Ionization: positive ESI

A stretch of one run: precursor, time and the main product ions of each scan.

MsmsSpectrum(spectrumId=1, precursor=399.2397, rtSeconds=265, ms2=[(99.0447, 126), (179.1123, 167), (189.1161, 144), (193.1246, 165), (216.1220, 139), (319.1866, 142), (379.2487, 214), (397.1825, 144), (397.2528, 188), (399.2350, 1000)])

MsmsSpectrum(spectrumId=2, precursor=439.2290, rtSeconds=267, ms2=[(157.1033, 37), (267.1163, 33), (283.1516, 40), (320.1915, 34), (401.2651, 59), (436.2761, 108), (437.2174, 54), (437.2462, 93), (437.2849, 57), (439.2296, 1000)])

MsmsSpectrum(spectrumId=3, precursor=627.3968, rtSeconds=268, ms2=[(133.0865, 312), (189.0955, 103), (195.1127, 127), (246.0709, 99), (451.2343, 105), (575.3507, 112), (624.0334, 1000), (625.0381, 121), (625.2783, 422), (625.3218, 571)])

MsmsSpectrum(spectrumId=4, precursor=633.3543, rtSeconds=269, ms2=[(89.0603, 189), (93.0705, 234), (227.1299, 182), (349.1851, 205), (387.2084, 222), (391.2170, 199), (630.3308, 267), (631.3409, 394), (631.3558, 375), (633.3605, 1000)])

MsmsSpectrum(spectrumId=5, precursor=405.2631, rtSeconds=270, ms2=[(207.0633, 229), (211.0674, 217), (215.1258, 331), (230.1508, 210), (261.1553, 204), (307.1333, 217), (362.7382, 274), (387.2418, 312), (403.2295, 650), (405.2645, 1000)])

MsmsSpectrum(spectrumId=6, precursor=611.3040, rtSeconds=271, ms2=[(115.0749, 235), (143.1188, 115), (227.1284, 225), (420.2231, 135), (423.1916, 207), (573.3375, 133), (579.3887, 143), (608.3052, 166), (609.3254, 363), (611.3064, 1000)])

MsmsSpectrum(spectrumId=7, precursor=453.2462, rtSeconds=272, ms2=[(135.1141, 172), (195.1009, 150), (209.1130, 147), (265.1347, 147), (281.1480, 169), (415.2746, 147), (450.2516, 184), (450.2959, 187), (451.2674, 785), (453.2452, 1000)])

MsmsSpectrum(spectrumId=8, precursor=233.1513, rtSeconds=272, ms2=[(173.0532, 79), (181.0714, 77), (181.0913, 105), (187.0869, 90), (193.0452, 79), (214.1007, 82), (217.1167, 128), (220.1161, 79), (223.1133, 87), (233.1511, 1000)])

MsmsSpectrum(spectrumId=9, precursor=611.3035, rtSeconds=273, ms2=[(163.1135, 87), (309.1781, 89), (318.1929, 82), (335.1962, 97), (373.1880, 89), (393.2307, 102), (423.1919, 85), (609.3627, 362), (609.6847, 112), (611.3023, 1000)])

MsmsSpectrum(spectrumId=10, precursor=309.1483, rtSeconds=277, ms2=[(133.0647, 140), (137.0608, 96), (147.0437, 94), (162.0668, 143), (179.0803, 173), (207.0758, 168), (229.0950, 99), (235.0733, 188), (307.1934, 146), (309.1460, 1000)])

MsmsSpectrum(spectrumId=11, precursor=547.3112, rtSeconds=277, ms2=[(125.0959, 461), (133.0853, 273), (171.1066, 416), (231.1247, 408), (355.2119, 437), (373.2195, 339), (387.2069, 375), (511.2713, 343), (529.2991, 486), (545.3334, 1000)])

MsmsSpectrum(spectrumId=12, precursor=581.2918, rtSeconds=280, ms2=[(89.0524, 148), (139.0674, 143), (167.1005, 146), (335.2222, 190), (364.2230, 165), (521.3107, 140), (578.3080, 344), (578.3430, 308), (579.3480, 975), (581.2933, 1000)])

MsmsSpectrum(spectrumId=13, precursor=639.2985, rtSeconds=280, ms2=[(131.0827, 163), (151.0684, 149), (236.0544, 114), (335.2157, 151), (411.2407, 128), (636.3799, 247), (637.2738, 138), (637.3040, 172), (637.3586, 168), (639.2980, 1000)])

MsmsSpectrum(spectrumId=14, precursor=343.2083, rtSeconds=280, ms2=[(138.1008, 83), (163.0753, 89), (240.2289, 119), (240.2517, 76), (241.2390, 128), (309.2117, 89), (323.3126, 89), (341.2630, 85), (341.3133, 96), (343.2064, 1000)])

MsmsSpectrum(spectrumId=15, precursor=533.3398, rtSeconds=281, ms2=[(184.0738, 360), (355.2086, 426), (359.2392, 354), (373.2233, 1000), (387.2343, 424), (497.3139, 426), (515.3164, 758), (516.3218, 354), (518.3195, 426), (531.2941, 689)])

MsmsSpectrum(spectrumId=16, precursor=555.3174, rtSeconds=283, ms2=[(79.0576, 87), (107.0510, 80), (125.0956, 133), (173.1152, 82), (184.0732, 106), (214.1287, 85), (537.3415, 94), (553.2619, 133), (553.3282, 113), (555.3150, 1000)])

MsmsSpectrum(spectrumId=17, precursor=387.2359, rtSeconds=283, ms2=[(95.0877, 40), (99.0820, 43), (136.1279, 39), (161.1348, 65), (175.1399, 44), (229.0982, 41), (233.1152, 41), (341.1472, 40), (385.2195, 41), (387.2361, 1000)])

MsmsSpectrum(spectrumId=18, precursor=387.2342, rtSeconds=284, ms2=[(85.0650, 112), (98.9765, 118), (119.0889, 97), (139.1135, 94), (176.1259, 109), (211.1011, 106), (255.1934, 94), (269.1116, 109), (307.1283, 159), (387.2342, 1000)])

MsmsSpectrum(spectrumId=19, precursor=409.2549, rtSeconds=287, ms2=[(89.0614, 234), (99.0461, 134), (121.0388, 122), (235.1475, 150), (251.1687, 141), (257.0466, 122), (407.2089, 238), (407.2424, 356), (407.2991, 141), (409.2562, 1000)])

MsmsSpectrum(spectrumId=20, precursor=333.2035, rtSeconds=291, ms2=[(89.0587, 100), (93.0700, 129), (105.0692, 173), (124.1086, 89), (171.0542, 89), (233.1578, 97), (316.1909, 110), (331.1166, 89), (331.2728, 89), (333.2014, 1000)])

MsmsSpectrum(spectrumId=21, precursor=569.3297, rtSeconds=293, ms2=[(125.0948, 43), (153.0887, 27), (227.1297, 29), (383.2018, 33), (409.2163, 112), (553.2991, 26), (567.2909, 33), (567.3165, 41), (567.3599, 36), (569.3289, 1000)])

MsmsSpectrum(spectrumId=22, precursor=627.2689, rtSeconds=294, ms2=[(213.0403, 170), (227.0619, 204), (227.1294, 270), (227.9272, 175), (245.0688, 179), (439.1671, 341), (624.0322, 800), (625.0237, 179), (625.3286, 195), (627.2660, 1000)])

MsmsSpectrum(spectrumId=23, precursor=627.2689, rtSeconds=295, ms2=[(89.0593, 244), (133.0873, 312), (227.0566, 208), (245.0669, 269), (439.1566, 198), (624.0374, 1000), (624.3130, 276), (625.0404, 208), (625.3307, 716), (627.2631, 676)])

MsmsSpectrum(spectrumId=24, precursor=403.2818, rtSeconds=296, ms2=[(81.0722, 93), (89.0612, 93), (171.1410, 88), (247.0535, 99), (277.0943, 84), (297.1635, 88), (345.2413, 155), (383.2170, 95), (401.2346, 258), (403.2821, 1000)])

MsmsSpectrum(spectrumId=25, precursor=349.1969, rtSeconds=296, ms2=[(81.0454, 122), (123.1109, 106), (171.1003, 135), (179.1164, 168), (205.1244, 109), (221.1173, 149), (265.1592, 112), (317.1845, 119), (347.2063, 125), (349.1950, 1000)])

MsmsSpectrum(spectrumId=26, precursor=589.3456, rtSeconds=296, ms2=[(125.0949, 388), (133.0855, 659), (227.1262, 854), (383.2074, 487), (401.2190, 1000), (402.2272, 416), (415.2332, 564), (553.3021, 848), (571.3120, 595), (587.3621, 503)])

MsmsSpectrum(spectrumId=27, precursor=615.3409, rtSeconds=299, ms2=[(181.0550, 195), (227.1312, 269), (285.1011, 218), (355.2001, 189), (425.1725, 375), (583.3066, 218), (612.3148, 221), (612.3545, 292), (613.2913, 1000), (615.3491, 295)])

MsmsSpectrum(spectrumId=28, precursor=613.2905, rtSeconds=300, ms2=[(133.0837, 179), (209.0537, 118), (213.1086, 136), (245.0688, 214), (425.1862, 389), (453.1799, 160), (610.3232, 120), (611.2600, 110), (611.3038, 563), (613.2926, 1000)])

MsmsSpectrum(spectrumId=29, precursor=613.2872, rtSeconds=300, ms2=[(89.0581, 335), (173.1196, 247), (175.1141, 276), (209.1188, 272), (227.1287, 418), (245.0689, 360), (425.1869, 422), (597.3259, 264), (610.3258, 372), (611.3098, 1000)])

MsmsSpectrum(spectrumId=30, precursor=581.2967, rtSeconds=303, ms2=[(123.0409, 147), (141.0923, 183), (175.1148, 122), (375.2168, 183), (398.3177, 172), (578.3271, 144), (578.3729, 281), (579.2827, 131), (579.3502, 375), (581.2903, 1000)])

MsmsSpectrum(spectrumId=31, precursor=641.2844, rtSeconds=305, ms2=[(124.0824, 103), (171.1046, 160), (209.0504, 103), (227.0633, 236), (227.1320, 135), (245.0701, 163), (453.1744, 285), (455.2253, 131), (639.3340, 202), (641.2853, 1000)])

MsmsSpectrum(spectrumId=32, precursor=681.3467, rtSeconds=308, ms2=[(89.0610, 198), (319.1812, 114), (493.2432, 120), (537.2582, 116), (678.3480, 170), (678.3984, 194), (679.3317, 251), (679.4101, 214), (679.4604, 812), (681.3469, 1000)])

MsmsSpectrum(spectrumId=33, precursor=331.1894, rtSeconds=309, ms2=[(81.0706, 215), (138.0428, 122), (139.1105, 138), (145.0444, 125), (183.1051, 112), (191.1402, 103), (280.1644, 106), (294.2779, 179), (329.2640, 147), (331.1874, 1000)])

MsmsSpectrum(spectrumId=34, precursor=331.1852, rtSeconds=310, ms2=[(95.0865, 85), (111.1159, 130), (132.1001, 80), (149.1349, 135), (151.0950, 82), (237.2256, 159), (277.2101, 162), (326.8133, 97), (329.1743, 89), (331.1868, 1000)])

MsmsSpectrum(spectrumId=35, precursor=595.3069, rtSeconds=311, ms2=[(113.0956, 71), (115.0744, 65), (183.1011, 71), (407.2121, 71), (437.2213, 88), (451.2546, 76), (592.4075, 110), (593.3270, 371), (593.3688, 167), (595.3076, 1000)])

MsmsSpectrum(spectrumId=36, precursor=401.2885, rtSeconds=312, ms2=[(107.0866, 128), (203.0754, 113), (229.1148, 110), (236.1252, 107), (247.0981, 113), (322.1675, 116), (399.2123, 157), (399.2737, 231), (399.3121, 128), (401.2863, 1000)])

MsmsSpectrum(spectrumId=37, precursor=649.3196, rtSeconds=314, ms2=[(89.0605, 84), (133.0862, 140), (227.1275, 175), (461.2162, 89), (475.2379, 100), (647.3387, 264), (647.3754, 129), (647.4216, 157), (647.7260, 90), (649.3203, 1000)])

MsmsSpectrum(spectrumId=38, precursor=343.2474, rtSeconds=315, ms2=[(81.0711, 196), (83.0837, 173), (95.0863, 135), (125.0958, 118), (127.1090, 121), (220.1313, 121), (245.0657, 153), (341.2581, 219), (341.3220, 225), (343.2483, 1000)])

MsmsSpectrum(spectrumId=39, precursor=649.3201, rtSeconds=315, ms2=[(165.0894, 115), (249.1092, 105), (250.1122, 104), (475.2240, 86), (645.6648, 80), (646.3571, 96), (646.3938, 78), (647.3391, 253), (647.4133, 105), (649.3170, 1000)])

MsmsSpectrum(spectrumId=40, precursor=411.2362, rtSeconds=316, ms2=[(105.0695, 124), (127.0358, 105), (207.0620, 108), (227.1654, 124), (245.0692, 116), (283.1725, 105), (404.7793, 102), (409.2234, 133), (409.2591, 105), (411.2339, 1000)])

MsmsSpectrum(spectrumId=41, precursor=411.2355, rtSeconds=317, ms2=[(99.0442, 57), (133.1005, 47), (137.0717, 41), (211.0948, 50), (245.1405, 49), (285.9646, 55), (409.2258, 63), (409.2628, 79), (409.3579, 45), (411.2347, 1000)])

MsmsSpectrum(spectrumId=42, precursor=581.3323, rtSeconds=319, ms2=[(133.0864, 110), (161.1347, 75), (165.0886, 75), (197.1155, 67), (377.1773, 74), (393.2206, 112), (567.2900, 71), (578.3242, 102), (579.3386, 283), (581.3284, 1000)])

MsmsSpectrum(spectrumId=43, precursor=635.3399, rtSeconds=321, ms2=[(249.1113, 45), (317.2132, 57), (319.2242, 108), (381.2468, 62), (409.2100, 47), (447.2340, 67), (475.2317, 63), (633.3599, 94), (633.4106, 93), (635.3403, 1000)])

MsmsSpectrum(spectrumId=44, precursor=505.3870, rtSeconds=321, ms2=[(111.1181, 54), (119.0857, 49), (225.0992, 287), (350.3159, 1000), (351.3198, 354), (359.2038, 49), (502.2570, 61), (503.2964, 172), (503.3399, 187), (505.3858, 648)])

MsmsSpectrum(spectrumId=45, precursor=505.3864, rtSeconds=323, ms2=[(225.0980, 355), (226.1007, 111), (350.3176, 1000), (351.3166, 293), (352.3189, 66), (471.3534, 136), (503.2576, 80), (503.2953, 240), (503.3370, 221), (505.3850, 896)])

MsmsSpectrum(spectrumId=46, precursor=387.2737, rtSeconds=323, ms2=[(120.9936, 47), (131.0806, 48), (196.0775, 47), (283.2348, 58), (293.1014, 39), (371.2374, 93), (385.2103, 40), (385.2430, 106), (385.2917, 88), (387.2719, 1000)])

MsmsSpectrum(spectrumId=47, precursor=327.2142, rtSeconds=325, ms2=[(109.0309, 1000), (123.0809, 596), (137.1275, 596), (141.1071, 596), (223.1264, 724), (257.1437, 575), (291.1927, 596), (297.1322, 660), (307.2690, 575), (309.1979, 702)])

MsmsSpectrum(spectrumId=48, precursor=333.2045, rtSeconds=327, ms2=[(111.0736, 70), (135.9741, 64), (202.1060, 72), (203.0562, 55), (231.0679, 59), (312.1872, 84), (313.1444, 64), (331.1681, 57), (331.1898, 64), (333.2038, 1000)])

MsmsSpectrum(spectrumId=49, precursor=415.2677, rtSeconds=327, ms2=[(92.0486, 32), (125.0620, 32), (125.0997, 48), (233.2044, 33), (237.1075, 40), (292.1507, 32), (383.1786, 44), (413.2829, 84), (413.3169, 55), (415.2673, 1000)])

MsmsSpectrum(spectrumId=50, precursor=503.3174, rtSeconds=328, ms2=[(225.0975, 167), (331.1165, 50), (350.3174, 749), (351.3218, 54), (441.3210, 54), (453.3344, 105), (485.3098, 69), (501.2835, 159), (501.3206, 185), (503.3192, 1000)])

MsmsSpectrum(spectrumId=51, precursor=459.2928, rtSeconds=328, ms2=[(155.1086, 55), (199.1673, 78), (289.1826, 59), (327.1844, 51), (367.1791, 56), (407.2378, 55), (439.2817, 63), (457.2824, 83), (457.3177, 87), (459.2942, 1000)])

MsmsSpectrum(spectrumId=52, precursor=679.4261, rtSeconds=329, ms2=[(85.0655, 58), (89.0611, 66), (109.1047, 53), (153.0954, 71), (227.1472, 61), (333.2028, 46), (346.1917, 47), (676.3989, 48), (677.4155, 69), (679.4240, 1000)])

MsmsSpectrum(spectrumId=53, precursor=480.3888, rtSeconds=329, ms2=[(199.1703, 158), (200.1021, 121), (200.1718, 73), (281.2951, 94), (350.3200, 500), (351.1284, 86), (351.3218, 115), (478.2806, 74), (478.4139, 210), (480.3917, 1000)])

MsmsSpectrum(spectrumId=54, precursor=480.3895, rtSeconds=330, ms2=[(199.1716, 304), (200.1042, 94), (240.2654, 82), (281.2986, 70), (350.3177, 678), (351.3221, 148), (387.1476, 121), (477.3050, 81), (478.4130, 231), (480.3936, 1000)])

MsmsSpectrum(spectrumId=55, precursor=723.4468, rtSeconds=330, ms2=[(146.0951, 104), (149.0953, 86), (171.1053, 132), (179.1031, 90), (284.1585, 107), (685.4257, 86), (720.4209, 156), (721.3663, 251), (721.4424, 154), (723.4482, 1000)])

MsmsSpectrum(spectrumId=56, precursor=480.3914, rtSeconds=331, ms2=[(199.1682, 55), (200.1017, 81), (201.1073, 52), (281.2952, 129), (324.3416, 55), (350.3152, 637), (351.3197, 254), (387.1479, 72), (478.4141, 290), (480.3908, 1000)])

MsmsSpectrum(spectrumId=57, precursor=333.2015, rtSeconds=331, ms2=[(121.1047, 76), (139.1125, 76), (147.0474, 114), (149.1407, 104), (171.0871, 110), (173.0504, 82), (206.0960, 82), (215.1826, 82), (221.0977, 91), (333.2027, 1000)])

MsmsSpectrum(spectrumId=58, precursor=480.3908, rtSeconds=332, ms2=[(131.0840, 48), (200.1055, 92), (240.2657, 84), (281.2965, 180), (350.3161, 727), (351.3212, 229), (365.1433, 61), (478.3785, 66), (478.4117, 106), (480.3930, 1000)])

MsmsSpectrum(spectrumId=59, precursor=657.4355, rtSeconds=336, ms2=[(123.0808, 176), (227.1298, 256), (259.1741, 335), (328.2042, 209), (333.2094, 195), (447.2646, 190), (469.3344, 212), (639.4382, 184), (655.4158, 256), (657.4324, 1000)])

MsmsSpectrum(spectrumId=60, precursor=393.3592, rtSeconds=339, ms2=[(93.0696, 99), (113.0721, 169), (114.0738, 177), (278.1468, 114), (281.2915, 95), (360.2014, 102), (360.2808, 92), (377.3265, 85), (391.2470, 169), (393.3578, 1000)])

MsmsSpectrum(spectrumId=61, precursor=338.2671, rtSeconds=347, ms2=[(113.0713, 45), (130.0972, 75), (151.0793, 42), (155.1428, 41), (171.1104, 53), (209.1539, 41), (225.0928, 48), (317.7120, 37), (319.2091, 38), (338.2670, 1000)])

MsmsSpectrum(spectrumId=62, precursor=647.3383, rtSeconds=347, ms2=[(147.1181, 141), (177.1177, 129), (203.1013, 112), (314.2195, 109), (399.2991, 109), (628.3811, 124), (644.4160, 121), (645.3249, 119), (645.4169, 165), (647.3398, 1000)])

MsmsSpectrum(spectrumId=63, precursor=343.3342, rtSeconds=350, ms2=[(282.2792, 1000), (283.2828, 220), (326.3019, 172), (327.3059, 33), (341.2086, 37), (343.3325, 595)])

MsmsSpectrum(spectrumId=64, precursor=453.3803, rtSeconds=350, ms2=[(113.0678, 428), (135.1203, 171), (174.1206, 167), (282.2829, 565), (293.2135, 187), (401.1627, 177), (408.1747, 174), (420.3275, 191), (451.3228, 164), (453.3774, 1000)])

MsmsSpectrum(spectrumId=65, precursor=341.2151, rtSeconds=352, ms2=[(81.0799, 64), (91.0535, 113), (171.0141, 92), (200.0751, 60), (282.2793, 1000), (283.2825, 156), (326.3101, 86), (339.2552, 87), (339.3026, 451), (341.2138, 266)])

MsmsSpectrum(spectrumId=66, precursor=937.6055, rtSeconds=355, ms2=[(307.2676, 28), (308.2661, 26), (325.3254, 34), (326.3237, 15), (823.5060, 13), (933.6548, 55), (934.6401, 27), (935.5280, 13), (935.6755, 11), (937.6071, 1000)])

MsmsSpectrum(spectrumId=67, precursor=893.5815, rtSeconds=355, ms2=[(133.0860, 11), (307.2644, 28), (308.2661, 22), (325.3225, 28), (326.3174, 9), (393.3224, 9), (795.5502, 9), (889.6360, 39), (890.6350, 33), (893.5798, 1000)])

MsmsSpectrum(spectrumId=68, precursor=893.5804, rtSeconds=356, ms2=[(89.0571, 8), (307.2627, 18), (308.2623, 10), (325.3199, 39), (779.4677, 9), (854.5963, 11), (889.6221, 56), (890.6232, 48), (891.5097, 9), (893.5795, 1000)])

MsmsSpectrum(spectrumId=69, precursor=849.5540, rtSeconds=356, ms2=[(307.2627, 43), (308.2656, 14), (325.3215, 34), (326.3257, 22), (551.3080, 15), (624.3262, 10), (735.4567, 32), (845.6027, 28), (846.6091, 15), (849.5524, 1000)])

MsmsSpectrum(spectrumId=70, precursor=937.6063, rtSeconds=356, ms2=[(177.1120, 16), (307.2717, 28), (308.2624, 16), (325.3235, 33), (640.3671, 14), (823.5057, 23), (933.6565, 34), (934.6692, 19), (935.6488, 11), (937.6052, 1000)])

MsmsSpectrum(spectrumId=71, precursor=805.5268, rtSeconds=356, ms2=[(89.0580, 15), (307.2670, 17), (308.2650, 27), (325.3225, 27), (507.2834, 17), (691.4246, 14), (801.5683, 38), (802.5743, 29), (803.5549, 16), (805.5278, 1000)])

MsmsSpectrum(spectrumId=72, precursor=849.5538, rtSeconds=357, ms2=[(184.0723, 20), (307.2607, 22), (308.2679, 32), (325.3227, 56), (666.9160, 17), (735.4489, 21), (845.5969, 59), (846.5226, 15), (846.6429, 16), (849.5536, 1000)])

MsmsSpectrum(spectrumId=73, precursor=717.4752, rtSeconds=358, ms2=[(89.0600, 57), (133.0883, 65), (319.1893, 47), (325.3180, 37), (351.1829, 52), (415.2531, 37), (714.4521, 41), (715.4645, 55), (715.5096, 45), (717.4750, 1000)])

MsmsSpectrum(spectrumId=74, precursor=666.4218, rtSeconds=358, ms2=[(85.1020, 51), (89.0606, 120), (102.0666, 58), (133.0868, 149), (177.1133, 165), (199.1284, 56), (243.1542, 80), (663.9366, 338), (664.4371, 234), (666.4143, 1000)])

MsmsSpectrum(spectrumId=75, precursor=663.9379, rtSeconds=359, ms2=[(89.0610, 418), (133.0851, 347), (177.1123, 312), (199.1229, 186), (307.2614, 184), (655.4223, 237), (661.4246, 220), (661.4719, 237), (661.9553, 216), (663.9373, 1000)])

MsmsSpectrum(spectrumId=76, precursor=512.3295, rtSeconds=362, ms2=[(89.0610, 151), (133.0846, 122), (177.1114, 81), (221.1388, 85), (227.1968, 65), (501.3356, 56), (509.3195, 95), (509.8172, 99), (510.3228, 88), (512.3250, 1000)])

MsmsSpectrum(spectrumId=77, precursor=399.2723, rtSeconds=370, ms2=[(163.1092, 6), (255.2095, 6), (282.2787, 71), (282.3076, 6), (283.2633, 191), (284.2663, 18), (397.2141, 9), (397.2951, 53), (397.3414, 20), (399.2716, 1000)])

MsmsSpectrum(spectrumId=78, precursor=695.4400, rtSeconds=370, ms2=[(89.0605, 47), (133.0851, 102), (155.1011, 29), (177.1132, 46), (199.1248, 36), (684.4518, 30), (692.4283, 52), (692.9624, 218), (693.4705, 647), (695.4388, 1000)])

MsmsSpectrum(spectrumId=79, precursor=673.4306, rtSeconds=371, ms2=[(89.0598, 83), (133.0851, 83), (177.1118, 59), (662.4185, 35), (662.9384, 50), (663.4342, 35), (670.4140, 82), (670.9467, 309), (671.4513, 206), (673.4244, 1000)])

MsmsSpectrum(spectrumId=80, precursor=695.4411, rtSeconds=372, ms2=[(89.0611, 91), (133.0865, 92), (144.0759, 45), (177.1115, 64), (684.4448, 63), (684.9503, 40), (692.4266, 55), (692.9582, 307), (693.4675, 452), (695.4370, 1000)])

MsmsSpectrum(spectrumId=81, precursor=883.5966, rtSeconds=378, ms2=[(89.0577, 6), (133.0882, 6), (371.3259, 7), (393.3076, 8), (879.6442, 21), (880.5909, 8), (880.6578, 9), (881.5787, 22), (881.6451, 8), (883.5958, 1000)])

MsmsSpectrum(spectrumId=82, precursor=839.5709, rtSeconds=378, ms2=[(89.0596, 11), (835.5231, 7), (835.6177, 29), (836.5845, 8), (836.6217, 14), (837.5524, 28), (837.6237, 7), (839.5692, 1000)])

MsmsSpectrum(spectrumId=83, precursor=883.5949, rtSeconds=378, ms2=[(89.0608, 5), (133.0817, 9), (879.6380, 34), (880.6469, 27), (881.5762, 17), (881.6411, 5), (883.5963, 1000)])

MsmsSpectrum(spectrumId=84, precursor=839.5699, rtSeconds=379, ms2=[(818.5955, 6), (835.6146, 32), (836.6209, 23), (837.5548, 30), (837.6246, 9), (839.5698, 1000)])

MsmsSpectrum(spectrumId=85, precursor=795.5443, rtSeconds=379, ms2=[(133.0850, 8), (791.5922, 25), (792.5919, 11), (793.5275, 20), (795.5443, 1000)])

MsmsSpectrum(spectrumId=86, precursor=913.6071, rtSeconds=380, ms2=[(133.0870, 9), (909.6547, 46), (910.6543, 24), (913.6058, 1000)])

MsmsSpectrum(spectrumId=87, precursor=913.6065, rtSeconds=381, ms2=[(89.0589, 6), (133.0867, 6), (177.1138, 7), (407.3199, 8), (909.6594, 36), (910.5858, 6), (910.6524, 14), (911.5843, 7), (911.6403, 9), (913.6064, 1000)])

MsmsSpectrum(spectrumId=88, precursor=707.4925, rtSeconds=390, ms2=[(704.5459, 7), (707.4916, 1000)])

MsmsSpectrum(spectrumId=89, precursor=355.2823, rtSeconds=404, ms2=[(309.3231, 11), (353.3530, 319), (355.2817, 1000)])

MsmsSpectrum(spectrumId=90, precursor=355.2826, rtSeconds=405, ms2=[(309.3258, 14), (353.3531, 227), (355.2820, 1000)])

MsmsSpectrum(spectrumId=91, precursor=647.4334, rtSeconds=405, ms2=[(243.1472, 10), (279.1570, 10), (391.2894, 13), (400.9267, 11), (419.2196, 12), (481.4670, 11), (644.4946, 25), (645.3937, 17), (645.4521, 16), (647.4346, 1000)])

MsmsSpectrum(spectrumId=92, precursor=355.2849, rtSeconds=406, ms2=[(309.3270, 20), (353.3529, 584), (355.2820, 1000)])

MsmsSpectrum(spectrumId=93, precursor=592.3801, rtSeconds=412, ms2=[(133.0857, 48), (177.1103, 34), (188.1006, 27), (254.1389, 24), (411.3661, 28), (581.3835, 37), (589.4271, 368), (589.9042, 82), (590.4006, 192), (592.3796, 1000)])

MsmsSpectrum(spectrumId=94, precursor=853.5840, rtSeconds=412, ms2=[(184.0715, 12), (391.2919, 23), (849.6250, 13), (849.6607, 15), (850.5851, 12), (850.6440, 15), (851.4610, 12), (851.5120, 17), (851.5664, 18), (853.5858, 1000)])

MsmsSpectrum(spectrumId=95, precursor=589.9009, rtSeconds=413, ms2=[(177.1128, 181), (241.2518, 212), (411.3635, 327), (483.2795, 236), (483.7682, 179), (559.8809, 176), (581.3893, 412), (581.8878, 261), (587.4149, 448), (589.9028, 1000)])

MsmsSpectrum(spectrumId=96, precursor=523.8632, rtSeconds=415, ms2=[(89.0598, 657), (133.0854, 1000), (166.0866, 263), (177.1093, 318), (199.1275, 305), (254.1403, 368), (417.2423, 236), (515.3491, 472), (515.8504, 325), (523.8555, 391)])

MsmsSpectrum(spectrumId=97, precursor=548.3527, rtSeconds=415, ms2=[(89.0570, 27), (166.0895, 49), (254.1439, 48), (308.2248, 30), (439.7583, 54), (537.3624, 70), (545.4015, 660), (545.8803, 35), (546.4014, 222), (548.3536, 1000)])

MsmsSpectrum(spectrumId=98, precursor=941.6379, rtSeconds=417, ms2=[(937.6835, 42), (938.6857, 21), (941.6370, 1000)])

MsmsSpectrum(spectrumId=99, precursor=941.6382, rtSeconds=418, ms2=[(89.0566, 6), (133.0865, 6), (937.6141, 5), (937.6870, 38), (938.6950, 12), (939.6156, 7), (939.6940, 5), (941.6385, 1000)])

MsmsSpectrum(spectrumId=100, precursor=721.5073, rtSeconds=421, ms2=[(718.5573, 7), (721.5076, 1000)])
